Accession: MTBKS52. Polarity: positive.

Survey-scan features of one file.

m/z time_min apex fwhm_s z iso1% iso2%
113.964 13.77 2.6e1 13 - - -
139.014 13.77 1.4e1 5 - - -
183.970 13.78 2.1e1 4 - - -
151.968 13.78 7.3e0 4 - - -
108.023 13.80 1.6e1 6 - - -
564.580 13.80 9.1e0 6 - - -
112.518 13.81 4.4e1 15 - - -
101.073 13.81 3.8e1 12 - - -
195.992 13.82 3.5e1 7 - - -
355.298 13.83 1.5e1 4 - - -
108.965 13.83 9.1e0 5 - - -
518.470 13.83 9.1e0 4 - - -
129.044 13.83 7.1e0 4 - - -
140.992 13.85 4.6e1 3 - - -
490.445 13.85 1.1e1 3 - - -
500.463 13.85 1.0e1 4 - - -
443.311 13.87 1.3e1 5 - - -
707.508 13.88 1.7e1 4 - - -
502.413 13.88 9.1e0 5 - - -
114.014 13.89 1.5e1 4 - - -
524.472 13.89 1.3e1 5 - - -
532.464 13.89 1.1e1 4 - - -
200.995 13.89 7.6e0 5 - - -
507.437 13.89 5.1e0 3 - - -
102.030 13.90 1.0e1 4 - - -
100.510 13.91 7.9e1 51 - - -
137.959 13.93 1.5e1 5 - - -
157.031 13.93 8.7e0 8 - - -
139.987 13.94 5.0e1 3 - - -
100.012 13.94 1.8e1 7 - - -
101.504 13.94 1.0e1 5 - - -
113.013 13.94 4.2e1 4 - - -
114.015 13.94 1.9e1 4 - - -
111.521 13.95 7.6e1 29 - - -
126.969 13.95 1.0e1 4 - - -
221.991 13.97 1.1e1 4 - - -
154.967 13.99 4.1e1 5 - - -
165.977 13.99 2.0e1 5 - - -
100.008 13.99 1.8e1 6 - - -
101.502 14.00 1.1e1 7 - - -
244.894 14.00 9.1e0 3 - - -
451.392 14.00 8.2e0 3 - - -
102.027 14.01 8.1e0 4 - - -
579.552 14.01 7.1e0 4 - - -
112.519 14.02 4.9e1 19 - - -
632.596 14.02 1.1e1 4 - - -
636.621 14.03 1.4e1 7 - - -
101.511 14.03 1.1e1 7 - - -
568.548 14.04 1.3e1 3 - - -
115.967 14.05 1.3e1 3 - - -
674.643 14.05 1.1e1 7 - - -
149.981 14.05 1.0e1 4 - - -
100.509 14.05 7.6e1 23 - - -
506.446 14.05 1.1e1 3 - - -
516.436 14.05 1.0e1 4 - - -
113.016 14.07 4.7e1 13 - - -
139.018 14.08 1.2e1 4 - - -
139.991 14.09 6.5e1 10 - - -
256.896 14.10 9.3e0 4 - - -
195.997 14.10 2.9e1 6 - - -
644.579 14.10 8.2e0 3 - - -
562.523 14.13 1.8e1 6 - - -
468.438 14.13 1.6e1 4 - - -
604.561 14.14 2.1e1 6 - - -
354.937 14.15 1.4e1 4 - - -
101.507 14.15 1.2e1 5 - - -
139.031 14.15 6.1e0 5 - - -
108.017 14.16 8.7e0 4 - - -
702.694 14.16 8.7e0 4 - - -
110.020 14.17 5.4e1 24 - - -
178.988 14.17 1.3e1 4 - - -
154.975 14.18 4.7e1 5 - - -
114.013 14.18 1.4e1 5 - - -
142.991 14.19 1.9e1 5 - - -
608.567 14.19 1.7e1 4 - - -
577.555 14.19 1.1e1 5 - - -
569.579 14.20 1.1e1 6 - - -
560.479 14.21 1.3e1 6 - - -
101.017 14.21 8.5e0 5 - - -
139.990 14.21 6.6e1 4 - - -
154.968 14.21 4.5e1 4 - - -
734.420 14.22 2.6e1 5 - - -
125.971 14.23 1.5e1 3 - - -
188.973 14.23 1.4e1 7 - - -
115.963 14.23 1.4e1 8 - - -
637.597 14.23 8.1e0 5 - - -
733.462 14.24 7.0e1 4 - - -
663.428 14.24 1.2e1 5 - - -
565.555 14.24 1.1e1 5 - - -
145.954 14.25 4.1e1 4 - - -
592.566 14.25 2.1e1 5 - - -
549.399 14.25 2.0e1 4 - - -
140.994 14.26 5.1e1 6 - - -
648.664 14.26 1.3e1 4 - - -
636.636 14.27 1.8e1 5 - - -
711.480 14.27 3.3e1 4 - - -
488.438 14.27 1.0e1 4 - - -
644.556 14.27 1.0e1 5 - - -
660.635 14.28 1.0e1 6 - - -
506.460 14.29 2.2e1 5 - - -
